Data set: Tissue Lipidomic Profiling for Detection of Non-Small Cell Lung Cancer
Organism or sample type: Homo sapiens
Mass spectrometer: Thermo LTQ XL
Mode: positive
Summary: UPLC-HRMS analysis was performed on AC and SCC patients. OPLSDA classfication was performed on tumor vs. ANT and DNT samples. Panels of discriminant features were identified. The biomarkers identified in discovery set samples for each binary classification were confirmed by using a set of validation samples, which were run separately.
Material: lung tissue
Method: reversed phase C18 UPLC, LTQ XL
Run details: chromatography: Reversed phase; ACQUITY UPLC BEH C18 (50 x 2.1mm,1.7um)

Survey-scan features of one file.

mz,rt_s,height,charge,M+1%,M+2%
174.1119,530,2.5e3,-,-,-
329.2867,530,2.1e3,-,-,-
393.2888,530,2.1e3,-,-,-
213.0039,530,1.9e3,-,-,-
86.9535,531,7.6e4,-,-,-
87.0650,531,3.1e4,-,-,-
804.5477,531,1.6e4,1,41,16
734.5656,531,1.4e4,-,-,-
197.2115,531,1.0e4,-,-,-
197.1166,531,5.4e3,-,-,-
732.5248,531,4.4e3,-,-,-
158.1169,531,2.6e3,-,-,-
796.5541,531,2.3e3,-,-,-
74.0958,531,2.1e3,-,-,-
384.3230,531,1.9e3,-,-,-
199.1446,532,7.5e3,-,-,-
384.3396,532,6.9e3,-,-,-
100.1114,532,6.7e3,-,-,-
114.0907,532,6.7e3,-,-,-
384.3570,532,6.2e3,-,-,-
102.0893,532,4.4e3,-,-,-
90.0906,532,4.4e3,-,-,-
282.2783,532,3.5e3,-,-,-
428.3361,532,2.6e3,-,-,-
195.6449,532,2.2e3,-,-,-
78.0907,533,3.0e4,-,-,-
805.5627,533,5.6e3,-,-,-
171.1506,533,5.5e3,-,-,-
755.5438,533,3.8e3,-,-,-
330.3396,533,3.8e3,-,-,-
126.0544,533,2.7e3,-,-,-
60.4409,533,2.4e3,-,-,-
53.5395,533,2.3e3,-,-,-
138.0907,533,2.2e3,-,-,-
86.0593,533,2.0e3,-,-,-
59.0485,534,2.2e4,-,-,-
785.5758,534,1.0e4,-,-,-
332.1523,534,5.4e3,-,-,-
124.0386,534,3.8e3,-,-,-
274.2770,534,3.6e3,-,-,-
788.8362,534,2.7e3,-,-,-
204.1224,534,2.6e3,-,-,-
244.1927,535,6.5e3,-,-,-
273.4902,535,6.4e3,-,-,-
121.1240,535,4.2e3,-,-,-
279.0924,535,2.5e3,-,-,-
246.1694,535,2.5e3,-,-,-
199.1319,535,2.4e3,-,-,-
255.1950,535,2.4e3,-,-,-
70.7851,535,2.0e3,-,-,-
202.1433,535,1.9e3,-,-,-
509.5012,535,1.8e3,-,-,-
754.5320,536,9.1e3,1,40,-
170.0662,536,8.3e3,-,-,-
152.0707,536,6.1e3,-,-,-
60.0801,536,5.6e3,-,-,-
382.3306,536,3.1e3,-,-,-
735.5714,536,2.5e3,-,-,-
149.0225,536,2.3e3,-,-,-
111.0546,536,2.2e3,-,-,-
53.5398,536,2.2e3,-,-,-
68.7673,536,1.9e3,-,-,-
88.0751,537,4.5e4,-,-,-
81.3961,537,3.8e4,-,-,-
199.1390,537,8.1e3,-,-,-
81.5076,537,7.5e3,-,-,-
280.1657,537,3.9e3,-,-,-
228.1970,537,3.9e3,-,-,-
144.0649,537,2.8e3,-,-,-
197.2923,537,2.2e3,-,-,-
197.2133,538,1.0e4,-,-,-
338.3453,538,5.5e3,-,-,-
216.1589,538,2.7e3,-,-,-
226.1514,538,2.5e3,-,-,-
429.4028,539,3.1e3,-,-,-
172.1341,539,2.9e3,-,-,-
284.2944,539,1.8e3,-,-,-
282.9291,539,1.7e3,-,-,-
103.1111,540,8.4e4,-,-,-
199.1350,540,3.5e3,-,-,-
218.2116,540,2.7e3,-,-,-
275.2767,540,2.6e3,-,-,-
149.0225,540,2.2e3,-,-,-
69.0441,541,3.0e4,-,-,-
158.9647,541,6.1e3,-,-,-
830.5661,541,3.4e3,-,-,-
193.9730,541,2.0e3,-,-,-
60.4413,541,2.0e3,-,-,-
53.7552,541,1.7e3,-,-,-
79.0206,542,5.7e4,-,-,-
422.3010,542,3.8e3,-,-,-
733.5402,542,3.5e3,-,-,-
90.9759,542,1.8e3,-,-,-
197.1339,542,1.8e3,-,-,-
199.1455,543,6.2e3,-,-,-
123.0891,543,4.1e3,-,-,-
97.0754,543,2.2e3,-,-,-
236.1674,543,1.7e3,-,-,-
290.1998,544,4.0e3,-,-,-
732.5817,544,3.9e3,-,-,-
301.1440,544,2.5e3,-,-,-
199.1314,544,2.2e3,-,-,-
171.1507,545,2.9e3,-,-,-
1229.6720,545,2.9e3,-,-,-
102.0936,545,2.1e3,-,-,-
388.3926,546,3.6e3,-,-,-
116.0699,546,1.9e3,-,-,-
228.1586,546,1.9e3,-,-,-
242.1771,547,6.8e3,1,22,-
144.1012,547,5.6e3,-,-,-
570.5420,547,4.1e3,-,-,-
124.0750,547,3.0e3,-,-,-
200.1276,547,2.7e3,-,-,-
384.3664,547,2.2e3,-,-,-
176.0913,547,1.9e3,-,-,-
283.6407,547,1.8e3,-,-,-
131.0818,547,1.8e3,-,-,-
135.0022,547,1.7e3,-,-,-
338.3456,548,4.2e3,-,-,-
754.5446,548,3.6e3,-,-,-
86.0957,548,3.3e3,-,-,-
452.3828,548,2.5e3,-,-,-
612.5900,548,2.3e3,-,-,-
296.2578,548,2.1e3,-,-,-
245.1938,548,2.0e3,-,-,-
60.0630,548,1.8e3,-,-,-
225.1493,549,1.2e4,-,-,-
197.2104,549,1.1e4,-,-,-
790.5822,549,9.1e3,1,68,33
231.1155,549,3.8e3,-,-,-
338.3318,549,3.6e3,-,-,-
146.0816,549,3.5e3,-,-,-
329.2870,549,3.3e3,-,-,-
735.5672,549,3.0e3,-,-,-
206.0887,549,1.9e3,-,-,-
174.1118,549,1.8e3,-,-,-
61.0642,550,9.0e4,-,-,-
79.0747,550,2.2e4,-,-,-
88.1114,550,1.7e4,-,-,-
790.5701,550,1.4e4,1,45,22
114.0907,550,6.7e3,-,-,-
315.1213,550,4.1e3,-,-,-
197.2916,550,2.3e3,-,-,-
53.5379,550,1.8e3,-,-,-
60.0438,551,4.3e4,-,-,-
722.5603,551,8.6e3,-,-,-
136.0619,551,3.7e3,-,-,-
211.0861,551,3.3e3,-,-,-
246.2423,551,2.6e3,-,-,-
158.0806,551,2.3e3,-,-,-
160.0963,551,1.9e3,-,-,-
139.0576,551,1.9e3,-,-,-
700.5691,552,2.1e4,1,39,10
723.5541,552,4.4e3,-,-,-
758.6346,552,3.6e3,-,-,-
88.0750,553,4.1e4,-,-,-
212.1507,553,3.6e3,-,-,-
183.1009,553,3.6e3,-,-,-
137.0452,553,2.7e3,-,-,-
84.2868,554,7.8e4,-,-,-
84.3983,554,3.0e4,-,-,-
780.5478,554,1.6e4,1,42,-
273.4902,554,5.6e3,-,-,-
104.0698,554,4.1e3,-,-,-
144.1020,554,3.8e3,-,-,-
163.1321,554,2.0e3,-,-,-
701.5831,555,4.6e3,-,-,-
218.1409,555,3.9e3,-,-,-
236.1145,555,2.7e3,-,-,-
315.7596,555,2.6e3,-,-,-
158.1171,555,2.6e3,-,-,-
736.5803,555,2.6e3,-,-,-
189.6447,555,2.3e3,-,-,-
788.8340,555,2.2e3,-,-,-
218.2107,555,2.1e3,-,-,-
190.1067,555,1.9e3,-,-,-
103.1111,556,8.6e4,-,-,-
722.5505,556,9.8e3,-,-,-
758.5451,556,7.3e3,-,-,-
199.1426,556,6.8e3,-,-,-
70.9349,556,3.8e3,-,-,-
198.1314,556,2.5e3,-,-,-
53.5370,556,2.0e3,-,-,-
191.0144,556,1.8e3,-,-,-
384.3571,557,7.0e3,-,-,-
781.5622,557,4.0e3,-,-,-
618.8791,557,3.2e3,-,-,-
153.1018,557,2.9e3,-,-,-
228.1974,557,2.5e3,-,-,-
246.1696,557,2.3e3,-,-,-
172.0963,557,1.8e3,-,-,-
114.0911,558,2.9e3,-,-,-
74.0958,558,2.2e3,-,-,-
796.5499,558,1.7e3,-,-,-
414.2677,559,2.8e3,-,-,-
234.1328,559,2.7e3,-,-,-
166.0855,559,2.5e3,-,-,-
90.9759,559,2.3e3,-,-,-
294.1544,559,2.1e3,-,-,-
144.0650,559,2.0e3,-,-,-
86.0592,559,1.8e3,-,-,-
61.0648,559,1.7e3,-,-,-
705.5870,560,9.9e3,-,-,-
103.1222,560,6.5e3,-,-,-
273.4902,560,5.7e3,-,-,-
332.1525,560,3.4e3,-,-,-
100.0751,560,3.4e3,-,-,-
279.0929,560,3.2e3,-,-,-
72.0549,560,2.5e3,-,-,-
835.6020,560,2.3e3,-,-,-
333.1521,560,2.3e3,-,-,-
88.0750,561,4.2e4,-,-,-
184.1712,561,3.1e3,-,-,-
254.0306,561,1.9e3,-,-,-
1111.6357,561,1.7e3,-,-,-
408.3345,562,2.4e3,-,-,-
790.5842,562,2.2e3,-,-,-
197.2090,563,8.8e3,-,-,-
152.0708,563,5.0e3,-,-,-
761.5866,563,2.7e3,-,-,-
490.4226,563,2.0e3,-,-,-
176.0911,563,1.8e3,-,-,-
788.8327,563,1.8e3,-,-,-
452.3882,563,1.7e3,-,-,-
197.2106,564,1.1e4,-,-,-
338.3449,564,8.2e3,-,-,-
290.1998,564,5.7e3,-,-,-
706.5915,564,5.2e3,-,-,-
836.5389,564,5.0e3,1,54,-
806.5637,564,3.8e3,-,-,-
356.3150,564,3.6e3,-,-,-
268.1033,564,3.5e3,-,-,-
168.1240,564,3.3e3,-,-,-
301.1439,564,3.3e3,-,-,-
70.9349,564,2.9e3,-,-,-
284.2942,564,2.9e3,-,-,-
109.0753,564,2.7e3,-,-,-
135.0024,564,2.5e3,-,-,-
791.5857,564,2.3e3,-,-,-
228.1590,564,2.3e3,-,-,-
104.0702,564,2.2e3,-,-,-
272.2214,564,2.2e3,-,-,-
189.1014,564,2.1e3,-,-,-
227.1638,565,2.9e4,1,11,-
151.0958,565,7.1e3,-,-,-
242.1772,565,5.4e3,-,-,-
172.1338,565,4.2e3,-,-,-
160.1802,565,3.2e3,-,-,-
358.3705,565,2.9e3,-,-,-
158.9653,565,2.4e3,-,-,-
245.1933,565,2.3e3,-,-,-
202.1793,565,2.3e3,-,-,-
76.0387,566,7.7e3,-,-,-
338.3342,566,3.8e3,-,-,-
256.1771,566,2.3e3,-,-,-
315.7666,567,1.8e3,-,-,-
740.5187,568,5.8e3,1,53,-
202.1069,568,1.9e3,-,-,-
197.1289,569,1.8e4,-,-,-
197.2147,569,7.9e3,-,-,-
339.3433,569,5.1e3,-,-,-
218.1408,569,3.8e3,-,-,-
291.1986,569,3.6e3,-,-,-
167.0137,570,4.2e3,-,-,-
201.0077,570,3.8e3,-,-,-
84.2869,570,2.6e3,-,-,-
407.3361,571,7.8e3,-,-,-
214.0900,571,4.6e3,-,-,-
195.1244,571,3.4e3,-,-,-
88.0498,571,2.9e3,-,-,-
205.0742,572,2.7e3,-,-,-
443.3994,572,2.4e3,-,-,-
231.1173,572,2.0e3,-,-,-
690.5410,573,3.1e4,1,35,8
101.0703,573,5.2e3,-,-,-
452.3817,573,3.5e3,-,-,-
213.0040,573,2.1e3,-,-,-
225.1494,574,1.1e4,-,-,-
212.1509,574,3.2e3,-,-,-
97.0390,574,2.4e3,-,-,-
618.8891,574,2.3e3,-,-,-
261.9602,574,2.1e3,-,-,-
767.5478,574,2.0e3,-,-,-
88.0751,575,4.0e4,-,-,-
158.9636,575,2.0e4,-,-,-
443.3928,575,4.3e3,-,-,-
766.5337,575,4.0e3,-,-,-
967.0078,575,2.4e3,-,-,-
158.0808,575,1.8e3,-,-,-
202.1794,575,1.7e3,-,-,-
568.5717,576,8.6e3,1,50,-
205.0875,576,3.2e3,-,-,-
429.7828,576,3.1e3,-,-,-
350.2690,576,2.7e3,-,-,-
793.5906,576,2.6e3,-,-,-
568.5630,577,2.2e4,1,33,-
146.0807,577,7.4e3,-,-,-
131.0808,577,3.9e3,-,-,-
124.0386,577,3.3e3,-,-,-
211.0858,577,2.2e3,-,-,-
163.1321,577,2.1e3,-,-,-
546.4853,577,2.0e3,-,-,-
767.5365,579,2.3e3,-,-,-
239.1483,579,1.9e3,-,-,-
199.9920,580,2.2e3,-,-,-
190.1068,580,1.8e3,-,-,-
434.3282,580,1.8e3,-,-,-
103.1112,581,7.9e4,-,-,-
732.5588,581,1.3e4,-,-,-
422.3061,581,3.4e3,-,-,-
101.0706,581,2.7e3,-,-,-
429.4087,581,2.0e3,-,-,-
59.0597,582,5.8e4,-,-,-
64.0147,582,4.8e3,-,-,-
328.2878,582,4.7e3,-,-,-
209.1546,582,4.6e3,-,-,-
117.1016,582,2.8e3,-,-,-
180.0820,582,2.3e3,-,-,-
197.1323,582,2.1e3,-,-,-
219.1416,582,1.8e3,-,-,-
79.0206,583,5.1e4,-,-,-
167.0135,583,5.8e3,-,-,-
384.3358,583,5.5e3,-,-,-
273.4902,583,4.7e3,-,-,-
90.9759,583,2.8e3,-,-,-
524.5001,583,2.8e3,-,-,-
197.1183,583,2.7e3,-,-,-
230.1742,583,2.7e3,-,-,-
137.0452,583,2.3e3,-,-,-
199.1468,583,2.3e3,-,-,-
243.1777,583,2.1e3,-,-,-
130.1584,584,9.9e3,-,-,-
385.3574,584,5.3e3,-,-,-
199.1349,584,4.9e3,-,-,-
135.0021,584,2.5e3,-,-,-
734.5553,584,2.3e3,-,-,-
336.3253,584,2.0e3,-,-,-
720.5521,585,3.5e4,1,36,-
429.4024,585,2.8e3,-,-,-
717.5869,585,2.3e3,-,-,-
339.3360,585,1.7e3,-,-,-
60.0437,586,4.3e4,-,-,-
197.2125,586,8.8e3,-,-,-
818.6012,586,5.6e3,1,38,-
72.0801,586,3.6e3,-,-,-
131.0812,586,2.8e3,-,-,-
59.0597,587,8.0e4,-,-,-
384.3399,587,8.5e3,-,-,-
199.1395,587,5.5e3,-,-,-
186.0452,587,4.0e3,-,-,-
246.1697,587,2.3e3,-,-,-
124.0750,587,1.8e3,-,-,-
716.5646,588,8.0e3,-,-,-
144.1020,588,3.7e3,-,-,-
339.3459,588,2.6e3,-,-,-
53.7618,588,1.8e3,-,-,-
103.1111,589,8.3e4,-,-,-
61.0642,589,7.2e4,-,-,-
627.5318,589,1.9e3,-,-,-
428.3344,589,1.8e3,-,-,-
904.5875,590,2.5e4,-,-,-
164.0910,590,3.6e3,-,-,-
722.5663,590,2.6e3,-,-,-
132.0648,590,2.2e3,-,-,-
156.1013,590,1.7e3,-,-,-
282.1245,590,1.7e3,-,-,-
906.5947,591,3.8e3,-,-,-
85.1763,592,3.2e4,-,-,-
494.5627,592,8.6e3,-,-,-
391.2904,592,5.9e3,-,-,-
749.5400,592,4.3e3,-,-,-
100.0751,592,3.4e3,-,-,-
149.0226,592,2.8e3,-,-,-
909.5401,592,2.8e3,-,-,-
811.5903,592,2.5e3,-,-,-
236.1141,592,2.2e3,-,-,-
694.5638,592,2.0e3,-,-,-
356.3184,592,2.0e3,-,-,-
160.0962,592,1.8e3,-,-,-
748.5240,593,1.9e4,1,44,11
197.2097,593,9.2e3,-,-,-
85.2876,593,6.4e3,-,-,-
72.0802,593,3.4e3,-,-,-
277.1271,593,3.1e3,-,-,-
226.1512,593,2.8e3,-,-,-
275.2766,593,2.8e3,-,-,-
716.5186,593,2.3e3,-,-,-
243.1585,593,2.3e3,-,-,-
360.3614,593,2.0e3,-,-,-
103.1111,594,8.4e4,-,-,-
785.5855,594,1.5e4,-,-,-
905.5913,594,1.3e4,-,-,-
218.1404,594,7.2e3,-,-,-
769.5804,594,4.8e3,-,-,-
766.5430,594,4.1e3,-,-,-
830.5631,594,3.7e3,-,-,-
192.1375,594,2.2e3,-,-,-
143.1172,594,2.0e3,-,-,-
53.5373,594,1.8e3,-,-,-
788.5539,595,7.5e3,-,-,-
